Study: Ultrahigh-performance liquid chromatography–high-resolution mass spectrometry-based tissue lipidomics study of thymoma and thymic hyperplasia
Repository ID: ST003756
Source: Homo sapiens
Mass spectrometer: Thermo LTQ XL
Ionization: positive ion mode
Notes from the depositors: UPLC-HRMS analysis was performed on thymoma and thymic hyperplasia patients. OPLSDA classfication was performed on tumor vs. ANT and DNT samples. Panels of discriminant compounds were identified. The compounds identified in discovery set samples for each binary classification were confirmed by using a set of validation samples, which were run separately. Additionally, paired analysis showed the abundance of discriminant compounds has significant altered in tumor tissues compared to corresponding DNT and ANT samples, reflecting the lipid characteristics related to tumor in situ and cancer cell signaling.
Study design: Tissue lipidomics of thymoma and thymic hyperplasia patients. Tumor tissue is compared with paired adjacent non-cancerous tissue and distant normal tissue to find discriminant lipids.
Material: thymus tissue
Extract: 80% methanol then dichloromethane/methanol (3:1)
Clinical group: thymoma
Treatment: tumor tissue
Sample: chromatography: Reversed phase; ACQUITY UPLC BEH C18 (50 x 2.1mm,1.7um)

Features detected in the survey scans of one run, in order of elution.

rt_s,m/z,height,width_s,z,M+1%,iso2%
1036,881.754,1.1e5,10,1,58,-
1036,103.205,9.2e4,9,-,-,-
1036,897.728,4.3e4,8,1,59,-
1036,219.203,3.5e4,7,2,20,-
1036,903.760,3.0e4,5,1,62,-
1036,225.707,2.5e4,7,2,39,-
1036,198.638,1.9e4,14,-,-,-
1036,794.540,1.9e4,9,-,-,-
1036,219.454,1.9e4,7,-,-,-
1036,429.204,1.7e4,9,-,-,-
1036,965.705,1.5e4,8,-,-,-
1037,103.429,1.0e5,7,-,-,-
1037,528.306,8.8e4,7,-,-,-
1037,907.767,7.8e4,10,1,78,22
1037,103.540,5.2e4,10,-,-,-
1037,196.739,4.0e4,7,-,-,-
1037,283.741,3.7e4,7,-,-,-
1037,923.742,3.6e4,10,1,59,-
1037,198.632,3.4e4,4,-,-,-
1037,855.739,2.9e4,9,1,78,-
1037,794.524,2.0e4,5,-,-,-
1037,871.715,1.5e4,6,-,-,-
1038,850.759,3.7e4,9,-,-,-
1038,902.876,3.1e4,10,-,-,-
1038,1128.925,2.8e4,8,1,86,-
1038,198.635,2.2e4,9,-,-,-
1038,520.338,1.6e4,8,-,-,-
1039,750.541,1.3e5,7,1,44,10
1039,957.864,6.8e4,12,1,38,-
1039,858.789,4.1e4,6,1,60,-
1039,832.774,2.1e4,5,-,-,-
1039,883.759,1.9e4,11,-,-,-
1040,884.804,2.3e4,6,1,54,-
1040,904.796,1.7e4,6,1,76,-
1040,529.309,1.6e4,11,-,-,-
1041,981.864,2.3e4,12,-,-,-
1042,954.846,1.7e5,9,1,63,-
1043,860.805,2.8e4,6,1,59,-
1043,982.876,2.7e4,8,1,52,-
1043,834.788,1.7e4,9,1,50,-
1044,478.291,1.6e5,6,1,13,-
1044,838.784,1.5e5,9,1,44,11
1044,700.525,4.4e4,7,1,39,-
1044,980.860,2.7e4,11,-,-,-
1044,726.542,1.6e4,9,1,59,-
1045,916.830,1.0e5,8,1,63,-
1045,918.845,1.0e5,7,1,62,15
1045,944.861,2.8e4,8,1,64,-
1047,504.306,2.7e4,7,1,24,-
1049,100.650,1.5e5,4,-,-,-
1049,956.861,9.1e4,10,-,-,-
1049,526.291,3.5e4,7,1,24,-
1050,958.877,1.7e5,8,1,56,17
1051,103.653,7.6e4,8,-,-,-
1051,103.429,6.3e4,8,-,-,-
1051,103.541,3.5e4,7,-,-,-
1051,522.353,1.7e4,7,1,23,-
1051,984.892,1.6e4,12,1,70,-
1051,196.741,1.6e4,11,-,-,-
1052,100.762,9.1e4,7,-,-,-
1052,909.785,8.2e4,8,1,60,16
1052,1104.925,4.9e4,8,1,67,23
1052,103.764,4.2e4,6,-,-,-
1052,925.758,2.4e4,8,1,58,26
1052,1130.940,2.4e4,7,1,88,25
1052,100.873,1.6e4,5,-,-,-
1053,102.091,9.0e4,194,-,-,-
1053,883.770,3.4e4,8,1,63,-
1053,496.337,2.6e4,8,1,22,-
1053,778.572,1.6e4,9,1,47,-
1053,990.785,1.6e4,6,1,59,-
1053,196.738,1.5e4,4,-,-,-
1054,103.111,1.7e5,9,-,-,-
1054,860.805,1.8e4,7,1,61,-
1058,702.542,1.4e5,7,1,29,6
1058,728.556,3.8e4,9,1,40,13
1058,862.819,2.1e4,7,1,49,28
1059,528.512,6.7e4,7,1,29,-
1059,892.830,6.3e4,8,1,52,-
1059,478.291,4.3e4,6,1,9,-
1059,918.845,3.8e4,9,1,79,-
1060,502.496,1.2e5,7,1,20,-
1060,866.815,3.3e4,11,1,48,18
1064,780.587,1.6e4,8,1,42,-
1065,530.322,4.5e4,7,1,22,-
1066,960.893,6.8e4,6,1,56,14
1066,958.877,5.3e4,8,1,73,-
1066,986.907,1.7e4,9,1,62,-
1067,1094.065,1.8e4,8,1,68,31
1068,174.160,1.1e5,14,-,-,-
1068,100.762,3.7e4,6,-,-,-
1068,100.874,1.9e4,5,-,-,-
1071,240.268,1.4e5,7,1,9,-
1071,266.284,7.3e4,8,1,11,-
1071,547.554,3.7e4,7,1,28,-
1071,961.939,2.3e4,8,1,91,-
1072,521.539,1.0e5,6,1,30,4
1072,935.924,5.6e4,6,1,63,-
1072,480.307,4.2e4,6,1,18,-
1072,730.572,2.5e4,7,1,41,13
